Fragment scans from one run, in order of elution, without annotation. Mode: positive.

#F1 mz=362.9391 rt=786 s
91.011 : 22%, 159.021 : 100%, 160.026 : 6%, 161.184 : 4%, 227.035 : 32%, 229.037 : 5%, 230.144 : 10%, 231.151 : 5%, 232.144 : 9%, 233.147 : 3%, 240.144 : 4%, 242.153 : 5%, 305.240 : 6%, 315.310 : 4%, 318.375 : 4%, 361.283 : 4%

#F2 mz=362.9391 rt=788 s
91.017 : 28%, 92.023 : 7%, 93.028 : 6%, 97.008 : 7%, 135.137 : 5%, 148.188 : 4%, 149.188 : 4%, 159.033 : 100%, 159.155 : 4%, 160.038 : 3%, 161.037 : 9%, 210.192 : 5%, 227.050 : 45%, 230.163 : 8%, 232.162 : 7%, 232.192 : 6%, 240.166 : 11%, 291.280 : 3%, 358.702 : 3%, 361.312 : 3%, 361.426 : 4%, 362.937 : 4%

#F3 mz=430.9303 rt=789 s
91.024 : 24%, 159.045 : 100%, 160.050 : 7%, 227.067 : 45%, 229.067 : 3%

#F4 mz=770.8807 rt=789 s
159.044 : 13%, 227.067 : 100%, 295.091 : 13%, 363.114 : 56%, 364.118 : 4%, 431.137 : 35%, 432.136 : 4%, 499.161 : 7%, 567.184 : 9%, 635.206 : 4%, 703.254 : 5%

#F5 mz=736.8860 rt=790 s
159.007 : 29%, 201.011 : 6%, 227.013 : 100%, 227.070 : 5%, 228.016 : 6%, 244.990 : 6%, 295.020 : 15%, 305.258 : 7%, 363.026 : 40%, 364.031 : 8%, 431.035 : 60%, 432.040 : 9%, 493.999 : 5%, 499.037 : 25%, 541.023 : 5%, 567.044 : 34%, 568.051 : 11%, 635.052 : 15%, 695.747 : 5%, 703.052 : 19%, 719.055 : 5%, 734.790 : 5%

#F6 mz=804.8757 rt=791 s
158.965 : 7%, 226.818 : 4%, 226.949 : 100%, 227.952 : 4%, 294.937 : 11%, 336.937 : 4%, 362.923 : 33%, 363.926 : 7%, 430.915 : 46%, 446.872 : 4%, 472.907 : 4%, 498.909 : 19%, 499.893 : 4%, 530.882 : 4%, 540.888 : 5%, 566.885 : 12%, 568.893 : 4%, 634.876 : 17%, 636.888 : 5%, 702.865 : 14%, 703.867 : 10%, 770.856 : 12%

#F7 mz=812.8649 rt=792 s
158.963 : 25%, 183.086 : 10%, 200.952 : 31%, 226.948 : 100%, 227.964 : 10%, 242.918 : 29%, 294.934 : 14%, 336.924 : 59%, 362.921 : 32%, 378.892 : 10%, 404.912 : 27%, 405.918 : 9%, 430.916 : 28%, 431.911 : 10%, 472.897 : 46%, 498.913 : 10%, 514.889 : 19%, 540.916 : 9%, 566.887 : 9%, 582.852 : 13%, 582.884 : 13%, 583.881 : 14%

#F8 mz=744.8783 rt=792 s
80.953 : 19%, 158.961 : 36%, 226.947 : 96%, 243.929 : 18%, 336.925 : 62%, 362.929 : 50%, 404.909 : 53%, 430.912 : 31%, 430.950 : 20%, 442.859 : 19%, 472.898 : 100%, 473.906 : 21%, 498.895 : 18%, 540.888 : 73%, 541.887 : 21%, 566.880 : 23%, 566.934 : 18%, 582.886 : 24%, 608.882 : 33%, 634.888 : 28%, 650.892 : 21%, 702.850 : 20%

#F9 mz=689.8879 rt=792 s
158.960 : 40%, 160.962 : 17%, 200.953 : 30%, 226.948 : 100%, 226.980 : 16%, 288.930 : 20%, 336.925 : 40%, 362.919 : 28%, 378.901 : 23%, 404.909 : 16%, 405.045 : 16%, 430.909 : 46%, 472.899 : 64%, 498.893 : 16%, 504.190 : 17%, 540.888 : 22%, 555.051 : 17%, 566.888 : 16%, 608.876 : 36%, 608.893 : 16%, 634.881 : 16%, 676.864 : 27%

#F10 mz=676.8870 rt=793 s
106.964 : 14%, 158.977 : 35%, 174.958 : 22%, 226.973 : 71%, 242.952 : 37%, 304.928 : 14%, 336.960 : 93%, 337.962 : 14%, 362.961 : 80%, 378.941 : 25%, 380.932 : 16%, 404.956 : 100%, 411.232 : 14%, 424.950 : 23%, 430.961 : 35%, 472.949 : 71%, 474.960 : 15%, 514.934 : 19%, 540.947 : 37%, 566.942 : 32%, 576.923 : 14%, 634.934 : 17%

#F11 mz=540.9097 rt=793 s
90.996 : 11%, 106.959 : 11%, 107.983 : 13%, 158.979 : 30%, 159.988 : 11%, 174.949 : 13%, 200.972 : 100%, 226.972 : 47%, 236.940 : 12%, 242.947 : 10%, 265.987 : 10%, 266.955 : 11%, 288.954 : 11%, 288.984 : 13%, 294.973 : 10%, 308.933 : 9%, 362.972 : 10%, 367.262 : 10%, 368.885 : 10%, 427.049 : 12%, 475.377 : 11%, 505.889 : 14%

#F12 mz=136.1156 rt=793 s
93.081 : 23%, 94.076 : 14%, 100.016 : 13%, 105.068 : 14%, 106.076 : 35%, 119.081 : 17%, 120.093 : 51%, 121.099 : 100%, 134.108 : 35%

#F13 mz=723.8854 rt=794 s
158.978 : 39%, 200.976 : 14%, 217.143 : 16%, 226.972 : 100%, 242.948 : 13%, 246.977 : 14%, 294.972 : 17%, 327.144 : 14%, 362.963 : 53%, 382.954 : 16%, 408.968 : 14%, 424.947 : 13%, 428.931 : 14%, 430.969 : 41%, 431.966 : 22%, 470.917 : 19%, 498.944 : 22%, 518.868 : 18%, 518.954 : 14%, 540.942 : 19%, 567.938 : 23%, 696.919 : 16%

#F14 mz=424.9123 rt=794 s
90.984 : 24%, 107.147 : 5%, 123.051 : 11%, 132.998 : 7%, 158.945 : 8%, 158.981 : 27%, 173.110 : 13%, 192.931 : 10%, 214.930 : 12%, 220.954 : 100%, 222.961 : 12%, 223.812 : 6%, 232.944 : 12%, 238.962 : 20%, 242.942 : 14%, 276.964 : 8%, 283.112 : 9%, 288.950 : 20%, 295.225 : 14%, 300.132 : 8%, 313.166 : 8%, 333.942 : 14%

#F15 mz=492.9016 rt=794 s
90.989 : 7%, 158.978 : 24%, 194.965 : 8%, 211.119 : 7%, 216.960 : 6%, 220.085 : 6%, 220.954 : 100%, 221.959 : 11%, 226.969 : 21%, 232.943 : 5%, 278.930 : 5%, 282.925 : 6%, 284.948 : 6%, 288.950 : 48%, 289.937 : 6%, 298.923 : 5%, 306.960 : 7%, 354.921 : 7%, 395.918 : 6%, 431.109 : 5%, 444.886 : 5%, 491.357 : 6%

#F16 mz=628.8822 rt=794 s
106.957 : 4%, 158.978 : 5%, 201.983 : 5%, 220.954 : 11%, 226.972 : 24%, 238.968 : 5%, 256.984 : 5%, 272.971 : 8%, 278.921 : 7%, 288.950 : 100%, 289.953 : 11%, 290.950 : 5%, 337.948 : 5%, 350.928 : 8%, 356.944 : 7%, 399.943 : 4%, 402.974 : 4%, 424.934 : 5%, 424.965 : 5%, 486.915 : 7%, 554.920 : 7%, 561.880 : 6%

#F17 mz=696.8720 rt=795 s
158.977 : 12%, 187.137 : 11%, 220.953 : 23%, 226.971 : 23%, 238.969 : 8%, 280.923 : 7%, 288.950 : 100%, 290.959 : 9%, 350.935 : 9%, 356.947 : 11%, 362.955 : 12%, 398.956 : 8%, 413.935 : 8%, 418.917 : 12%, 424.941 : 21%, 480.893 : 7%, 486.913 : 12%, 492.981 : 9%, 531.950 : 9%, 541.374 : 8%, 565.888 : 8%, 586.878 : 9%

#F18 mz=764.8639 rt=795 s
158.978 : 27%, 220.954 : 32%, 226.975 : 34%, 244.944 : 12%, 272.971 : 11%, 288.947 : 100%, 289.948 : 17%, 290.953 : 20%, 292.938 : 14%, 350.923 : 13%, 356.943 : 64%, 357.945 : 13%, 362.967 : 12%, 382.953 : 16%, 424.943 : 55%, 425.942 : 12%, 426.948 : 24%, 448.910 : 15%, 492.932 : 19%, 492.946 : 14%, 548.921 : 11%, 624.860 : 12%

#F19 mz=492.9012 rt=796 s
90.976 : 12%, 158.962 : 23%, 220.931 : 100%, 221.048 : 11%, 221.937 : 14%, 224.919 : 12%, 226.947 : 20%, 238.938 : 14%, 240.048 : 10%, 286.898 : 9%, 288.921 : 41%, 289.924 : 10%, 290.918 : 18%, 292.889 : 10%, 308.860 : 12%, 324.890 : 9%, 334.932 : 9%, 360.894 : 11%, 385.810 : 13%, 418.266 : 12%, 435.847 : 11%, 455.254 : 11%

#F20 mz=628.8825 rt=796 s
158.963 : 7%, 194.075 : 7%, 220.932 : 54%, 226.949 : 11%, 277.998 : 7%, 288.918 : 100%, 289.923 : 10%, 290.911 : 9%, 291.918 : 6%, 340.895 : 9%, 346.978 : 7%, 354.881 : 7%, 356.905 : 10%, 418.882 : 13%, 422.853 : 8%, 466.857 : 8%, 486.864 : 9%, 512.833 : 7%, 540.852 : 7%, 548.829 : 6%, 609.583 : 7%, 626.773 : 8%

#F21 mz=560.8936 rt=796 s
158.959 : 17%, 220.930 : 90%, 220.985 : 8%, 226.950 : 11%, 262.917 : 8%, 288.918 : 100%, 289.913 : 9%, 295.158 : 9%, 308.923 : 11%, 324.883 : 10%, 330.908 : 10%, 354.887 : 12%, 356.894 : 8%, 360.890 : 8%, 376.964 : 8%, 402.898 : 10%, 418.873 : 9%, 444.830 : 8%, 466.843 : 12%, 471.179 : 8%, 477.033 : 9%, 558.802 : 10%

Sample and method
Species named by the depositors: Scleractinia
Mass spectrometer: maXis
Preparation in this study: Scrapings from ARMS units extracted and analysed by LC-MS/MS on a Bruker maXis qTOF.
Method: maXis qTOF LC-MS
Setting: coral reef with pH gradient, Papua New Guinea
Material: ARMS unit scrapings
Data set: Papua New Guinea pH gradient ARMS
